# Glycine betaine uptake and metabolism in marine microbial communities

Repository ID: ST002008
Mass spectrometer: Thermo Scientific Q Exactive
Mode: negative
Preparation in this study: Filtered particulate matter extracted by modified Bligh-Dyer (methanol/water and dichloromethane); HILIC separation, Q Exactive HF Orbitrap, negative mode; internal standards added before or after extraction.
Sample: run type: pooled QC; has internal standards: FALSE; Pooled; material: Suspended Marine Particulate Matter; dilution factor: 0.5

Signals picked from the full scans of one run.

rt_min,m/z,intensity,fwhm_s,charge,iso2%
11.47,61.017,8.5e5,7,-,-
11.50,61.017,5.7e5,5,-,-
11.50,112.998,1.6e5,20,-,-
11.52,214.080,2.2e5,29,-,-
11.53,111.055,2.3e5,20,-,-
11.53,107.024,1.7e5,22,-,-
11.53,256.236,8.9e4,6,-,-
11.58,145.051,8.0e5,7,-,-
11.58,157.051,4.6e5,8,-,-
11.58,105.045,4.5e5,4,-,-
11.58,148.051,3.7e5,7,-,-
11.58,171.067,3.6e5,6,-,-
11.58,159.067,2.9e5,9,-,-
11.58,110.035,2.1e5,6,-,-
11.58,147.067,2.0e5,5,-,-
11.59,80.916,8.7e5,9,-,-
11.59,121.051,4.7e5,7,-,-
11.59,560.876,3.2e5,7,-,-
11.59,87.019,2.1e5,47,-,-
11.59,97.040,1.8e5,28,-,-
11.59,108.019,1.7e5,7,-,-
11.59,100.003,1.1e5,7,-,-
11.61,318.096,3.0e5,15,-,-
11.61,84.008,2.5e5,30,-,-
11.64,171.006,2.7e5,11,-,-
11.65,61.002,7.4e5,5,-,-
11.65,246.930,2.3e5,36,-,-
11.65,88.003,1.7e5,26,-,-
11.65,172.976,1.7e5,37,-,-
11.67,61.017,7.4e5,10,-,-
11.67,213.073,1.6e5,6,-,-
11.69,60.974,1.8e5,19,-,-
11.69,61.010,1.6e5,13,-,-
11.72,351.041,8.0e5,15,-,-
11.72,76.990,2.2e5,64,-,-
11.73,63.999,1.9e5,14,-,-
11.75,227.917,2.5e5,12,-,-
11.75,116.933,1.1e5,17,-,-
11.76,75.993,2.0e5,54,-,-
11.78,61.998,2.0e5,7,-,-
11.81,61.027,3.4e5,28,-,-
11.83,102.055,3.3e5,14,-,-
11.84,128.034,2.9e5,17,-,-
11.84,100.039,1.3e5,13,-,-
11.86,135.944,1.2e5,8,-,-
11.86,226.018,1.1e5,6,-,-
11.87,116.927,5.4e5,63,-,-
11.87,318.058,3.8e5,8,-,-
11.87,211.037,2.3e5,10,-,-
11.89,82.040,5.4e5,8,-,-
11.89,108.019,3.6e5,11,-,-
11.89,416.145,3.2e5,8,-,-
11.89,352.146,2.9e5,15,-,-
11.89,341.109,2.3e5,12,-,-
11.89,161.045,2.3e5,14,-,-
11.89,168.027,2.3e5,12,-,-
11.89,110.035,2.0e5,8,-,-
11.89,175.061,1.8e5,23,-,-
11.89,375.131,1.4e5,8,-,-
11.89,194.905,1.1e5,8,-,-
11.90,186.025,1.3e5,11,-,-
11.94,60.956,3.6e5,16,-,-
11.94,227.920,2.2e5,29,-,-
11.94,111.055,1.7e5,12,-,-
11.94,103.998,1.3e5,12,-,-
11.95,61.005,2.3e5,25,-,-
12.00,171.067,4.8e5,10,-,-
12.00,60.974,2.6e5,19,-,-
12.00,118.040,2.3e5,13,-,-
12.00,189.077,2.2e5,9,-,-
12.00,147.067,1.8e5,13,-,-
12.00,162.066,1.4e5,5,-,-
12.03,105.935,1.2e5,13,-,-
12.06,214.048,2.6e5,11,-,-
12.06,85.028,1.6e5,29,-,-
12.08,560.876,1.8e5,8,-,-
12.08,96.959,1.8e5,13,-,-
12.09,132.029,2.0e5,14,-,-
12.11,92.049,2.1e5,12,-,-
12.11,198.078,1.1e5,13,-,-
12.12,162.959,1.5e5,20,-,-
12.12,188.954,1.3e5,16,-,-
12.12,387.544,1.3e5,6,-,-
12.15,61.998,2.5e5,17,-,-
12.15,61.037,1.4e5,14,-,-
12.17,61.036,3.0e5,52,-,-
12.18,101.023,1.6e5,15,-,-
12.18,77.053,1.4e5,7,-,-
12.20,171.015,3.6e5,13,-,-
12.20,61.027,3.5e5,18,-,-
12.20,293.176,9.7e4,12,-,-
12.22,61.002,6.4e5,12,-,-
12.22,304.920,8.8e4,6,-,-
12.23,147.029,3.9e5,16,-,-
12.25,145.013,1.3e5,9,-,-
12.25,346.877,1.0e5,5,-,-
12.26,213.073,1.6e5,27,-,-
12.29,116.933,1.6e5,12,-,-
12.29,157.011,1.6e5,9,-,-
12.29,115.039,1.2e5,7,-,-
12.31,60.870,7.0e5,7,-,-
12.32,97.040,2.5e5,25,-,-
12.32,237.124,1.4e5,40,-,-
12.34,66.009,3.0e5,6,-,-
12.34,72.008,1.9e5,73,-,-
12.34,100.039,1.6e5,12,-,-
12.35,95.979,1.8e5,20,-,-
12.35,92.049,1.1e5,7,-,-
12.37,65.013,5.7e5,9,-,-
12.37,138.066,2.4e5,10,-,-
12.37,181.014,1.5e5,8,-,-
12.37,171.006,1.2e5,8,-,-
12.40,133.051,9.1e5,5,-,-
12.40,122.035,8.9e5,4,-,-
12.40,186.078,8.2e5,5,-,-
12.40,150.066,7.9e5,4,-,-
12.40,175.062,7.8e5,6,-,-
12.40,92.024,7.3e5,8,-,-
12.40,136.051,7.2e5,5,-,-
12.40,147.067,6.7e5,4,-,-
12.40,90.009,6.5e5,4,-,-
12.40,60.869,6.4e5,6,-,-
12.40,162.066,6.0e5,12,-,-
12.40,123.055,6.0e5,13,-,-
12.40,189.077,5.9e5,5,-,-
12.40,144.056,5.9e5,6,-,-
12.40,146.071,5.0e5,4,-,-
12.40,198.078,4.5e5,4,-,-
12.40,172.062,4.4e5,5,-,-
12.40,173.082,4.3e5,3,-,-
12.40,187.062,4.0e5,6,-,-
12.40,121.040,3.9e5,6,-,-
12.40,202.073,3.7e5,5,-,-
12.40,93.008,3.6e5,5,-,-
12.40,149.046,3.5e5,5,-,-
12.40,124.050,3.4e5,7,-,-
12.40,95.024,3.2e5,7,-,-
12.40,110.035,3.0e5,19,-,-
12.42,61.027,3.5e5,15,-,-
12.43,227.916,2.8e5,29,-,-
12.45,61.999,1.6e5,8,-,-
12.52,188.954,1.4e5,13,-,-
12.52,92.049,1.4e5,27,-,-
12.52,116.933,1.2e5,9,-,-
12.52,141.000,9.7e4,9,-,-
12.54,115.002,1.3e5,9,-,-
12.57,121.028,5.6e5,18,-,-
12.60,214.933,1.1e5,9,-,-
12.62,172.976,2.3e5,95,-,-
12.62,256.911,1.4e5,11,-,-
12.63,132.983,2.6e5,94,-,-
12.65,60.980,2.6e5,13,-,-
12.66,85.028,1.0e5,10,-,-
12.68,103.002,4.2e5,17,-,-
12.70,61.027,2.7e5,31,-,-
12.70,135.944,1.0e5,6,-,-
12.71,137.035,1.9e5,20,-,-
12.71,210.059,1.8e5,76,-,-
12.71,134.071,1.5e5,7,-,-
12.73,65.013,6.8e5,7,-,-
12.73,61.036,2.3e5,29,-,-
12.74,92.024,6.3e5,27,-,-
12.74,107.024,3.9e5,5,-,-
12.74,111.055,3.3e5,18,-,-
12.74,110.035,3.2e5,23,-,-
12.74,177.077,3.0e5,8,-,-
12.74,166.061,1.6e5,7,-,-
12.74,187.062,1.5e5,5,-,-
12.74,100.039,1.2e5,16,-,-
12.76,352.146,2.4e5,15,-,-
12.76,375.131,1.4e5,7,-,-
12.77,160.051,1.4e5,7,-,-
12.79,133.013,8.4e5,17,-,-
12.80,60.974,1.6e5,15,-,-
12.82,115.002,1.1e5,12,-,-
12.83,61.114,8.5e5,29,-,-
12.85,82.029,6.5e5,7,-,-
12.85,108.019,2.5e5,23,-,-
12.87,61.017,7.3e5,15,-,-
12.87,98.966,1.4e5,7,-,-
12.87,228.932,9.2e4,14,-,-
12.88,121.051,8.1e5,7,-,-
12.88,131.035,7.9e5,5,-,-
12.88,171.067,7.8e5,13,-,-
12.88,136.051,7.7e5,7,-,-
12.88,157.051,7.3e5,6,-,-
12.88,148.051,7.2e5,7,-,-
12.88,163.062,7.0e5,7,-,-
12.88,130.040,6.6e5,5,-,-
12.88,118.040,6.3e5,13,-,-
12.88,105.045,6.0e5,17,-,-
12.88,120.056,6.0e5,16,-,-
12.88,133.051,5.5e5,7,-,-
12.88,175.062,5.1e5,4,-,-
12.88,122.035,5.0e5,18,-,-
12.88,189.078,4.1e5,4,-,-
12.88,187.062,3.9e5,4,-,-
12.88,173.082,3.3e5,9,-,-
12.88,172.062,3.2e5,10,-,-
12.88,97.040,3.0e5,10,-,-
